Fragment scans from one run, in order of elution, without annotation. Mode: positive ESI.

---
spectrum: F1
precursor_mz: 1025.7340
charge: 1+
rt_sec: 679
peaks:
  - [1025.7281, 1.00]
  - [1025.9955, 0.04]
  - [1025.9152, 0.04]

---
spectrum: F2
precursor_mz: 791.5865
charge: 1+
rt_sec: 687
peaks:
  - [791.5815, 1.00]
  - [653.8663, 0.18]
  - [83.9086, 0.15]
  - [123.8663, 0.15]
  - [140.9615, 0.14]
  - [142.0606, 0.14]
  - [277.0938, 0.14]
  - [198.1914, 0.14]
  - [82.8724, 0.13]
  - [267.2553, 0.13]
  - [81.9824, 0.13]
  - [716.5774, 0.13]
  - [664.4313, 0.13]
  - [648.6973, 0.13]
  - [659.6534, 0.12]
  - [643.2161, 0.12]
  - [59.9006, 0.12]
  - [131.1326, 0.12]
  - [104.0725, 0.12]
  - [98.9200, 0.12]
  - [236.8601, 0.12]
  - [183.9168, 0.11]

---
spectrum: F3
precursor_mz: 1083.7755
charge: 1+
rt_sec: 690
peaks:
  - [1083.7679, 1.00]
  - [1083.9694, 0.03]
  - [1084.0564, 0.03]

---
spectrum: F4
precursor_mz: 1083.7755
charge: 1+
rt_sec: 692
peaks:
  - [1083.7682, 1.00]
  - [1083.9623, 0.06]
  - [1084.0568, 0.05]

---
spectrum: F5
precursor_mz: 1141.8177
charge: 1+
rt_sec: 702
peaks:
  - [1141.8105, 1.00]
  - [1142.0269, 0.05]
  - [1142.1250, 0.04]

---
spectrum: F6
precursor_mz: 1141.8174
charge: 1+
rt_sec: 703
peaks:
  - [1141.8104, 1.00]
  - [920.0643, 0.01]

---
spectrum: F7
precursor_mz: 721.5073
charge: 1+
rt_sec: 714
peaks:
  - [721.5034, 1.00]
  - [721.6627, 0.03]
  - [721.6122, 0.03]

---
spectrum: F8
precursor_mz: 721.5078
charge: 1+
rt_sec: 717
peaks:
  - [721.5030, 1.00]
  - [311.2941, 0.01]

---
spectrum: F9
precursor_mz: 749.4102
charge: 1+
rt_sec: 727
peaks:
  - [749.4065, 1.00]
  - [385.1767, 0.22]
  - [386.1803, 0.19]
  - [387.1769, 0.06]
  - [629.4548, 0.02]
  - [630.4509, 0.01]
  - [311.2943, 0.01]
  - [283.2612, 0.01]
  - [404.1888, 0.01]
  - [214.2524, 0.01]
  - [744.5028, 0.01]
  - [125.8747, 0.01]
  - [497.5659, 0.01]
  - [323.7903, 0.01]

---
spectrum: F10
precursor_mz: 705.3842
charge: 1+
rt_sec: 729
peaks:
  - [705.3806, 1.00]
  - [453.2159, 0.02]
  - [585.4348, 0.02]
  - [343.1310, 0.02]
  - [385.1786, 0.02]
  - [327.0769, 0.02]
  - [579.3500, 0.01]
  - [311.2931, 0.01]
  - [184.0725, 0.01]
  - [312.2969, 0.01]
  - [474.3734, 0.01]
  - [472.3575, 0.01]
  - [236.1488, 0.01]
  - [466.3134, 0.01]
  - [185.9901, 0.01]
  - [370.1625, 0.01]
  - [284.7513, 0.01]

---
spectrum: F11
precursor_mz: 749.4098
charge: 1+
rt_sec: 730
peaks:
  - [749.4062, 1.00]
  - [385.1772, 0.20]
  - [386.1801, 0.16]
  - [387.1761, 0.07]
  - [311.2914, 0.02]
  - [629.4489, 0.02]
  - [403.1844, 0.01]
  - [272.7214, 0.01]
  - [206.2000, 0.01]
  - [138.9163, 0.01]
  - [312.2993, 0.01]
  - [524.7622, 0.01]
  - [323.0151, 0.01]
  - [547.3656, 0.01]
  - [93.9625, 0.01]
  - [141.0690, 0.01]
  - [699.0797, 0.01]
  - [706.1973, 0.01]

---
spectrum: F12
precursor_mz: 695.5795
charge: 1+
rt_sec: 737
peaks:
  - [695.5765, 1.00]
  - [311.2933, 0.44]
  - [312.2968, 0.04]
  - [310.2812, 0.02]
  - [309.2767, 0.01]
  - [339.3243, 0.01]
  - [283.2612, 0.01]
  - [340.3286, 0.01]
  - [411.2860, 0.01]

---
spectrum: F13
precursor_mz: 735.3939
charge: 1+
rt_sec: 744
peaks:
  - [164.0076, 1.00]
  - [120.9655, 0.59]
  - [573.4860, 0.40]
  - [595.4669, 0.36]
  - [472.3618, 0.14]
  - [236.1496, 0.11]
  - [474.3773, 0.11]
  - [615.4434, 0.08]
  - [500.3914, 0.08]
  - [498.3777, 0.08]
  - [456.3635, 0.05]
  - [439.2186, 0.05]
  - [482.3744, 0.05]
  - [227.1232, 0.05]
  - [309.2768, 0.05]
  - [413.2037, 0.04]
  - [145.9968, 0.04]
  - [135.1159, 0.04]
  - [237.2205, 0.04]
  - [167.9780, 0.04]
  - [454.2864, 0.03]
  - [431.2119, 0.03]

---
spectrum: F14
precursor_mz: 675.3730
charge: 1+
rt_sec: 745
peaks:
  - [675.3692, 1.00]
  - [555.4204, 0.03]
  - [556.4200, 0.01]

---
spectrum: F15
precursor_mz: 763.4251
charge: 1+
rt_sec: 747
peaks:
  - [763.4207, 1.00]
  - [643.4759, 0.02]
  - [127.1174, 0.01]
  - [741.8939, 0.01]
  - [224.9498, 0.01]
  - [679.6060, 0.01]
  - [396.9028, 0.01]
  - [521.1349, 0.01]
  - [506.6581, 0.01]
  - [757.7268, 0.01]
  - [64.8977, 0.01]
  - [483.5319, 0.01]
  - [215.8874, 0.01]
  - [104.1026, 0.01]
  - [447.7888, 0.01]
  - [187.7836, 0.01]

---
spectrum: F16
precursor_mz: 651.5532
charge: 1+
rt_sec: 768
peaks:
  - [651.5499, 1.00]
  - [311.2929, 0.05]
  - [297.2771, 0.03]
  - [368.3501, 0.02]
  - [298.2810, 0.02]
  - [309.2773, 0.01]
  - [310.2805, 0.01]
  - [312.2965, 0.01]
  - [283.2614, 0.01]

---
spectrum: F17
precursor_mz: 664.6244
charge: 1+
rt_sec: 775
peaks:
  - [311.2932, 1.00]
  - [309.2776, 0.93]
  - [310.2810, 0.14]
  - [312.2965, 0.14]
  - [664.6179, 0.05]

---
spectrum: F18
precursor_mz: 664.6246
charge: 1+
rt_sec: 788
peaks:
  - [311.2932, 1.00]
  - [309.2777, 0.92]
  - [312.2966, 0.15]
  - [310.2810, 0.14]
  - [664.6184, 0.04]

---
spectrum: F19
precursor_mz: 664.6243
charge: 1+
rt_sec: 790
peaks:
  - [311.2936, 1.00]
  - [309.2781, 0.88]
  - [310.2814, 0.12]
  - [312.2968, 0.12]
  - [664.6199, 0.04]

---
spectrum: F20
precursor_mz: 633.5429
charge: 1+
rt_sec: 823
peaks:
  - [633.5394, 1.00]
  - [283.2621, 0.01]
  - [195.0984, 0.01]

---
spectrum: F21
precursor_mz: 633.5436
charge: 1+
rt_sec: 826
peaks:
  - [633.5395, 1.00]
  - [264.2680, 0.01]
  - [354.3335, 0.01]
  - [574.5088, 0.01]
  - [348.2854, 0.01]

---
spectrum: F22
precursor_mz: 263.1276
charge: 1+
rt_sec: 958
peaks:
  - [245.1158, 1.00]
  - [203.1059, 0.92]
  - [217.1211, 0.81]
  - [245.1518, 0.55]
  - [179.0333, 0.52]
  - [203.1421, 0.34]
  - [217.1576, 0.31]
  - [175.1115, 0.30]
  - [189.0901, 0.29]
  - [203.0677, 0.26]
  - [245.2260, 0.26]
  - [217.0848, 0.25]
  - [231.0997, 0.24]
  - [133.1008, 0.23]
  - [199.1101, 0.22]
  - [231.1365, 0.22]
  - [235.1285, 0.21]
  - [161.0954, 0.20]
  - [189.1272, 0.20]
  - [147.1163, 0.20]
  - [135.1163, 0.19]
  - [121.1006, 0.18]

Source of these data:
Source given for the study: environmental samples
Acquired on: LTQ Orbitrap Elite
Material: seawater or river water
Site: Tijuana River
Extract: PPL solid-phase extraction
Latitude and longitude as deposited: 32.55 N, 117.08 W
Method: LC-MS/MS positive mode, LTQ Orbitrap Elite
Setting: river water (Tijuana River)
Data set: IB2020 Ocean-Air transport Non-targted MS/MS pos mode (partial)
